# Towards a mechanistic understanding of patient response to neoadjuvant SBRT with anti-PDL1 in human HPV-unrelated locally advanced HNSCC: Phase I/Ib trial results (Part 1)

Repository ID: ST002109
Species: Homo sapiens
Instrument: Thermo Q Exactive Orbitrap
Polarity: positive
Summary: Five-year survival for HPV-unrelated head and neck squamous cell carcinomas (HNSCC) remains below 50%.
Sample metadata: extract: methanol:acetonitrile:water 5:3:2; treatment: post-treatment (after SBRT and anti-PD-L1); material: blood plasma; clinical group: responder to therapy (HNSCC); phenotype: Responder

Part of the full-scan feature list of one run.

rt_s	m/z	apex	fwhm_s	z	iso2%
107	328.233	1.7e5	1	-	-
107	171.138	1.2e5	2	-	-
107	737.507	3.2e5	2	3	-
107	663.957	3.0e5	2	-	-
107	431.188	2.8e5	2	-	-
107	737.954	2.7e5	2	-	-
107	829.947	2.6e5	1	-	-
107	447.153	2.5e5	2	-	-
107	141.091	2.4e5	4	-	-
107	224.080	2.4e5	2	-	-
107	123.081	2.3e5	5	-	-
107	142.086	1.5e5	3	-	-
107	241.203	1.4e5	2	-	-
107	311.206	1.4e5	1	-	-
107	211.115	1.4e5	2	-	-
107	231.122	1.2e5	2	-	-
107	453.170	1.2e5	2	-	-
107	70.066	9.2e4	7	-	-
107	300.029	8.8e4	2	-	-
108	180.065	1.4e5	2	-	-
108	284.080	8.3e4	2	-	-
108	404.191	2.7e5	2	-	-
108	225.088	2.0e5	3	-	-
108	237.169	1.4e5	1	-	-
108	121.029	1.3e5	4	-	-
108	73.066	8.6e4	3	-	-
108	274.092	3.0e5	4	-	-
108	292.102	1.7e5	4	-	-
108	366.139	1.5e5	2	-	-
108	281.196	1.5e5	2	-	-
108	363.237	1.2e5	3	-	-
109	314.142	2.4e5	2	-	-
109	115.089	1.0e5	2	-	-
109	201.112	2.0e5	3	-	-
109	432.201	1.9e5	2	-	-
109	218.211	3.4e5	3	-	-
109	213.142	3.2e5	4	-	-
109	144.065	2.3e5	14	-	-
109	211.144	1.8e5	2	-	-
109	351.120	1.4e5	3	-	-
109	185.165	1.4e5	4	-	-
109	139.988	1.2e5	9	-	-
109	164.067	1.2e5	2	-	-
109	342.248	1.1e5	2	-	-
109	386.274	1.1e5	2	-	-
109	430.301	9.8e4	1	-	-
110	156.991	1.8e5	8	-	-
110	195.101	1.1e5	3	-	-
110	182.985	2.2e5	3	-	-
110	393.151	1.1e5	2	-	-
110	139.018	3.2e5	8	-	-
110	353.159	2.7e5	3	-	-
110	572.766	2.7e5	5	-	-
110	172.133	2.4e5	3	-	-
110	181.086	2.2e5	2	-	-
110	195.138	2.0e5	3	-	-
110	555.176	1.9e5	7	-	-
110	89.507	1.8e5	3	-	-
110	158.117	1.8e5	3	-	-
110	301.104	1.8e5	2	-	-
110	109.102	1.7e5	5	-	-
110	223.988	1.5e5	3	-	-
110	165.031	1.4e5	6	-	-
110	125.096	1.4e5	4	-	-
110	445.861	1.4e5	3	-	-
110	418.170	1.4e5	2	-	-
110	183.102	1.3e5	3	-	-
110	227.154	1.3e5	2	-	-
110	146.081	1.3e5	4	-	-
110	110.522	1.1e5	8	-	-
110	97.992	1.1e5	5	-	-
110	139.050	9.8e4	7	-	-
110	196.017	9.7e4	7	-	-
110	143.107	9.1e4	1	-	-
110	102.536	9.0e4	3	-	-
110	117.091	9.0e4	2	-	-
110	199.096	7.9e4	2	-	-
111	149.096	2.6e5	3	-	-
111	225.112	2.2e5	5	-	-
111	251.185	2.0e5	3	-	-
111	219.122	1.6e5	12	-	-
111	82.066	1.5e5	6	-	-
111	259.117	1.5e5	2	-	-
111	369.111	1.4e5	4	-	-
111	335.148	1.3e5	2	-	-
111	242.153	1.1e5	1	-	-
111	171.101	1.1e5	4	-	-
111	90.092	1.0e5	6	-	-
111	103.051	1.0e5	4	-	-
111	152.070	9.2e4	8	-	-
111	371.170	3.3e5	3	-	-
111	81.071	1.0e5	3	-	-
111	75.056	1.0e5	9	-	-
111	288.216	3.7e5	2	-	-
111	137.132	3.4e5	3	-	-
111	214.144	1.7e5	3	-	-
111	102.092	1.7e5	14	-	-
111	213.369	1.7e5	2	-	-
111	216.907	1.3e5	2	-	-
111	141.127	1.0e5	2	-	-
111	115.075	9.8e4	4	-	-
111	86.061	9.7e4	9	-	-
111	253.143	9.3e4	2	-	-
111	104.071	9.2e4	6	-	-
111	221.117	9.1e4	3	-	-
111	135.117	9.0e4	7	-	-
111	99.045	8.2e4	4	-	-
111	242.010	8.2e4	3	-	-
111	371.326	7.8e4	2	-	-
112	519.188	3.5e5	3	1	58
112	124.076	3.4e5	2	-	-
112	169.122	3.4e5	3	-	-
112	186.221	3.1e5	2	-	-
112	80.050	2.8e5	4	-	-
112	523.359	2.4e5	6	-	-
112	102.067	2.4e5	15	-	-
112	328.083	2.3e5	4	-	-
112	123.117	2.2e5	3	-	-
112	277.102	2.1e5	3	-	-
112	135.080	1.8e5	4	-	-
112	133.101	1.7e5	3	-	-
112	205.143	1.7e5	3	-	-
112	188.091	1.6e5	2	-	-
112	330.084	1.5e5	4	-	-
112	112.076	1.4e5	4	-	-
112	115.039	1.1e5	10	-	-
112	444.316	1.0e5	2	-	-
112	272.164	1.0e5	2	-	-
112	482.324	9.5e4	8	-	-
112	199.180	8.6e4	3	-	-
112	185.116	8.4e4	5	-	-
112	127.075	7.2e4	6	-	-
112	328.061	1.9e5	3	-	-
112	185.059	1.5e5	4	-	-
112	116.107	1.4e5	6	-	-
112	482.295	1.3e5	2	-	-
112	216.903	1.3e5	1	-	-
112	312.216	1.2e5	3	-	-
112	267.065	8.1e4	3	-	-
112	99.056	7.5e4	7	-	-
112	154.086	6.6e4	8	-	-
112	90.508	6.5e4	7	-	-
112	269.210	5.8e4	2	-	-
112	223.169	5.6e4	5	-	-
112	85.085	1.3e5	12	-	-
112	136.076	1.3e5	5	-	-
112	464.130	1.1e5	6	-	-
112	84.067	1.0e5	3	-	-
112	144.102	7.9e4	8	-	-
112	174.149	6.7e4	7	-	-
112	537.149	6.5e4	3	-	-
112	398.326	2.9e5	2	1	-
112	190.071	2.5e5	5	-	-
112	227.128	2.4e5	4	-	-
112	371.110	2.1e5	2	-	-
112	81.045	1.7e5	11	-	-
112	309.206	1.5e5	1	-	-
112	267.120	1.5e5	2	-	-
112	507.232	1.3e5	2	-	-
112	629.194	1.3e5	7	-	-
112	454.292	1.2e5	4	-	-
112	291.195	1.2e5	4	-	-
112	96.081	1.2e5	3	-	-
112	630.192	1.2e5	6	-	-
112	380.256	1.1e5	8	-	-
112	480.156	1.1e5	6	-	-
112	199.169	1.1e5	5	-	-
112	82.639	1.1e5	3	-	-
112	83.487	1.1e5	5	-	-
112	225.060	1.0e5	4	-	-
112	510.236	1.0e5	2	-	-
112	283.263	9.6e4	8	-	-
112	166.086	8.7e4	8	-	-
112	226.038	8.0e4	2	-	-
112	198.149	7.9e4	6	-	-
112	478.292	7.9e4	5	-	-
112	98.080	7.2e4	8	-	-
112	149.045	6.8e4	5	-	-
112	227.164	5.3e4	2	-	-
112	100.040	5.2e4	9	-	-
113	246.243	3.6e5	3	-	-
113	98.985	3.6e5	4	-	-
113	351.100	3.3e5	3	1	-
113	208.073	3.1e5	3	-	-
113	140.011	2.8e5	4	-	-
113	303.180	1.6e5	3	-	-
113	326.209	1.6e5	3	-	-
113	127.112	1.3e5	5	-	-
113	398.274	1.1e5	2	-	-
113	184.133	1.1e5	2	-	-
113	309.227	9.6e4	3	-	-
113	519.138	9.5e4	6	-	-
113	299.148	7.3e4	3	-	-
113	702.212	5.6e4	2	-	-
113	201.112	8.3e4	4	-	-
113	90.526	5.0e4	2	-	-
114	376.132	3.0e5	4	-	-
114	111.039	2.0e5	4	-	-
114	207.101	1.3e5	7	-	-
114	367.209	1.3e5	4	-	-
